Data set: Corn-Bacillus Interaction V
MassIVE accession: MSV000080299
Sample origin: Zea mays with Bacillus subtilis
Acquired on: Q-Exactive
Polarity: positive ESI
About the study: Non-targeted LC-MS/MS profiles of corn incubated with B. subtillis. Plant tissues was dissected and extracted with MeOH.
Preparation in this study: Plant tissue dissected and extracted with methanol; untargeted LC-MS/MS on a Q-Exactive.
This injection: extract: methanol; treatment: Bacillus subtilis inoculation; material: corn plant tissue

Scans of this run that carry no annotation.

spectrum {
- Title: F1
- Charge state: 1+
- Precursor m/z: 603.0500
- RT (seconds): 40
      m/z Abundance
 263.0071       999
 219.0178       714
 244.9967       678
 201.0069       478
 415.0183       371
 173.0122       153
 175.0278       152
 186.9913       150
 237.0280       120
 264.0106        89
 226.9859        81
 155.0016        80
 371.0284        77
 205.0021        72
 246.0001        68
 157.0174        68
 416.0220        67
 182.9964        67
}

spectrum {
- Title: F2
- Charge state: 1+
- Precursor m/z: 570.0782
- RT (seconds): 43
      m/z Abundance
 280.0125       999
 298.0230       666
 256.0125       633
 382.0437       581
 219.0176       508
 322.0233       440
 237.0286       381
 238.0061       331
 400.0535       268
 201.0103       235
 274.0229       222
 263.0111       206
 408.0317       199
 346.0284       172
 281.0203       171
 240.0211       156
 340.0392       148
 364.0415       136
}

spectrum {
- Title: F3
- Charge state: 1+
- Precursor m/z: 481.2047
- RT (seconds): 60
      m/z Abundance
 319.1510       999
 277.1290       540
 302.1237       312
 481.2024       280
 140.0681       170
 320.1532       159
 278.1324        99
 259.1235        76
 303.1323        74
 319.1155        56
 277.1015        32
 301.1437        20
}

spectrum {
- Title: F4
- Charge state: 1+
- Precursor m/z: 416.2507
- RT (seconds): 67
      m/z Abundance
 209.1389       999
 140.0698       368
 103.0761       217
 210.1439        87
 194.0472        64
 175.0413        64
 289.0877        63
 366.0849        61
  82.9980        59
 144.0639        57
 138.1420        54
 111.0451        52
  75.9392        51
  79.9248        49
}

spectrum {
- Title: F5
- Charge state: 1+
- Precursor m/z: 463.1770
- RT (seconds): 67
      m/z Abundance
 463.1785       999
 120.0457       151
 140.0696       126
  85.0293       111
 138.0566        64
  97.0293        39
 315.6861        35
 247.0345        29
 312.3289        28
  78.9548        25
}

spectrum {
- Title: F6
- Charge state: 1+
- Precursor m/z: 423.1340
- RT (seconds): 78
      m/z Abundance
 379.1438       999
 423.1331       495
 320.0692       316
 302.0591       275
 274.0640       254
 247.0536       230
 380.1538       209
 264.0842       205
 127.0339       142
 292.0790        86
 321.0751        69
 361.1385        42
 303.0656        38
 381.1425        37
 197.0403        35
 275.0721        35
 138.0568        34
 231.1031        32
}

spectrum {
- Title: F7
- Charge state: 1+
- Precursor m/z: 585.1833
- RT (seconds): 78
      m/z Abundance
 423.1331       999
 379.1427       931
 541.1960       857
 320.0696       462
 274.0637       445
 292.0797       328
 542.1998       325
 585.1888       295
 424.1439       273
 264.0844       215
 380.1539       169
 247.0562       145
 302.0620        71
 425.1349        70
 127.0337        59
 479.7483        53
 333.1400        52
 333.2062        50
}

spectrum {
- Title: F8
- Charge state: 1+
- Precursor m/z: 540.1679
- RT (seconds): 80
      m/z Abundance
 378.1182       999
 124.0393       632
 106.0288       280
 268.0808       245
 250.0751       240
  85.0293       194
 379.1226       191
 127.0404       122
 109.0295        93
  81.0342        45
  97.0293        43
 125.0440        36
 219.0681        32
 269.0887        32
 251.0764        27
 187.0777        27
 105.1276        23
 215.9705        23
}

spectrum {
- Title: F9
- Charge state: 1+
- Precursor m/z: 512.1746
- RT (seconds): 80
      m/z Abundance
 167.0703       999
 177.0547       814
 209.0811       573
 227.0917       489
 268.0855       309
 124.0407       287
 149.0610       140
 140.0689       102
 178.0606       102
 109.0290        91
 106.0291        83
 162.0577        81
 447.3522        80
 484.3861        78
 238.9274        66
 331.7376        66
 331.0976        66
 214.7674        65
}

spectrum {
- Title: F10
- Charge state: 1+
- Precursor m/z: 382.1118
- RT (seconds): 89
      m/z Abundance
 382.1109       999
 220.0582       300
 140.0683        91
 221.0790        77
 187.0996        48
 185.0423        47
 185.1199        43
 151.0777        31
 169.0882        29
 237.0318        27
 167.1090        27
 219.0209        25
 221.0452        21
 221.0626        21
 177.0561        12
 125.0973        10
 138.0566        10
 205.1089        10
}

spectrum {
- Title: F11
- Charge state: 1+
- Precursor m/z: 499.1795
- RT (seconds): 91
      m/z Abundance
 499.1786       999
 140.0682       185
 271.0785        86
 250.0810        66
 205.0475        57
 251.0886        46
 337.0925        18
 272.0846         9
 169.0491         8
 141.0728         7
 206.0532         7
 127.0380         6
  86.0977         5
 146.0617         5
 235.0590         5
}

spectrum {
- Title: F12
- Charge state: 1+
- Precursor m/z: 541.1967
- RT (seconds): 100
      m/z Abundance
 541.1908       999
  97.0295       150
 140.0697        81
 205.0491        59
 297.0958        58
 267.0849        45
 187.0771        44
 538.1851        41
  85.0293        30
}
